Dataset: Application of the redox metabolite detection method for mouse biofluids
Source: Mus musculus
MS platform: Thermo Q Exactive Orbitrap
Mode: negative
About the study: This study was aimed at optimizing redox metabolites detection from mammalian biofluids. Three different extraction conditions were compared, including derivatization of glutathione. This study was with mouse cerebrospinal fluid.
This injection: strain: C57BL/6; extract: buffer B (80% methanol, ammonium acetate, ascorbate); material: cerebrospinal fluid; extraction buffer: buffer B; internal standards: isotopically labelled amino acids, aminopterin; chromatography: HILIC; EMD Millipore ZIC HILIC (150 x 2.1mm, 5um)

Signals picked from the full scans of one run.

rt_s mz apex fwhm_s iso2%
304 87.045 1.7e5 51 -
305 90.028 4.9e5 9 -
305 115.076 3.4e5 8 -
305 124.004 2.3e5 8 -
305 93.035 1.6e5 119 -
307 101.061 1.9e5 59 -
308 89.024 1.5e7 9 -
310 200.020 2.8e6 23 -
310 156.030 1.1e6 23 -
310 100.986 2.3e5 18 -
311 91.029 1.2e5 23 -
316 187.042 1.4e6 14 -
316 186.046 3.4e5 14 -
316 201.024 2.5e5 23 -
316 284.998 1.5e5 14 -
317 89.025 1.8e7 12 -
317 94.981 3.2e6 11 -
317 95.980 1.8e5 113 -
319 89.026 3.8e5 6 -
319 147.030 1.5e5 30 -
319 89.028 1.2e5 6 -
319 96.978 1.2e5 9 -
319 221.013 9.5e4 6 -
320 89.022 1.1e5 8 -
331 137.105 3.9e5 11 -
331 146.966 1.1e5 26 -
335 137.105 4.2e5 5 -
335 130.087 1.1e5 23 -
338 135.971 9.0e5 30 -
340 228.932 1.3e5 100 -
344 121.030 3.0e5 38 -
349 121.030 3.2e5 20 -
352 128.035 5.6e5 20 -
352 137.105 3.9e5 18 -
353 94.981 3.1e6 24 -
353 269.078 9.5e5 17 -
353 139.999 9.3e4 17 -
355 267.073 9.4e4 21 -
356 142.999 1.1e5 30 -
356 96.977 1.0e5 14 -
356 122.968 1.0e5 240 -
358 115.076 3.6e5 9 -
359 127.004 4.7e5 9 -
362 124.988 3.8e5 20 -
367 94.981 3.2e6 11 -
367 143.108 6.6e5 187 -
367 80.965 1.1e5 187 -
368 127.004 7.4e5 14 -
368 115.076 3.7e5 6 -
368 148.986 2.2e5 9 -
368 129.019 1.9e5 65 -
368 379.052 1.0e5 19 -
368 187.016 9.5e4 9 -
370 154.058 1.5e5 18 -
371 157.124 6.9e5 187 -
371 89.024 6.5e5 11 -
371 187.016 1.1e5 11 -
373 138.020 1.0e5 48 -
374 186.017 4.5e5 23 -
374 148.986 2.6e5 6 -
374 159.030 1.8e5 21 -
374 147.030 1.4e5 50 -
374 187.034 1.2e5 21 -
374 99.009 9.7e4 113 -
376 397.040 1.3e5 15 -
376 187.025 1.8e7 21 1
376 94.981 3.2e6 23 -
376 154.999 2.9e6 21 1
376 124.991 2.5e6 20 5
376 169.014 1.5e6 21 -
376 91.022 9.4e5 89 -
376 111.009 3.3e5 24 -
376 375.058 2.3e5 13 -
376 87.045 1.5e5 68 -
376 96.977 1.2e5 12 -
376 83.014 1.0e5 23 -
377 151.040 1.5e5 187 -
379 101.061 1.8e5 115 -
382 121.030 3.2e5 21 -
383 200.020 9.7e4 27 -
385 115.076 3.5e5 9 -
388 89.024 7.0e5 32 -
388 75.009 5.8e5 8 -
388 96.977 1.2e5 6 -
389 110.025 1.1e5 142 -
393 100.986 2.4e5 84 -
394 166.054 2.2e5 134 -
394 87.045 1.6e5 68 -
394 162.960 1.2e5 71 -
396 94.981 3.1e6 8 -
397 75.009 7.5e5 9 -
397 129.019 2.9e5 33 -
399 191.020 1.8e5 30 -
402 163.061 5.0e5 23 -
402 243.062 1.3e5 19 -
402 122.968 1.0e5 24 -
403 76.970 3.0e5 23 -
408 151.026 1.3e5 18 -
411 89.024 4.8e5 12 -
412 185.009 3.3e5 8 -
